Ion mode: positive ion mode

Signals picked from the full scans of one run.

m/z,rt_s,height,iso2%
149.028,999,2.0e2,-
803.555,999,1.6e2,15
167.039,999,6.7e1,-
436.354,1000,7.3e1,-
279.169,1000,6.4e1,-
393.306,1001,2.3e2,-
250.185,1018,2.6e2,-
340.370,1019,2.8e2,-
675.686,1019,4.7e3,11
339.337,1019,2.4e3,-
338.783,1019,1.7e3,-
338.885,1019,1.7e3,-
321.321,1019,7.2e2,-
406.336,1019,5.6e2,-
338.625,1019,4.8e2,-
322.328,1019,2.0e2,-
697.668,1019,9.6e1,-
303.314,1019,8.9e1,-
374.314,1019,8.9e1,-
360.338,1019,8.4e1,-
266.180,1020,2.5e2,-
649.664,1020,7.7e1,-
392.323,1020,6.4e1,-
376.334,1020,6.0e1,-
284.193,1020,9.4e1,-
313.342,1020,8.8e1,-
226.187,1020,8.3e1,-
312.333,1021,3.8e2,-
228.202,1021,2.6e2,-
250.185,1021,3.1e2,-
620.624,1025,6.5e1,-
663.467,1026,1.4e2,-
685.449,1026,1.8e2,-
694.515,1026,7.2e1,-
608.615,1026,6.0e1,-
750.533,1027,3.8e2,17
764.549,1027,2.4e2,-
708.527,1027,1.8e2,-
763.530,1027,1.3e2,-
742.505,1027,1.3e2,-
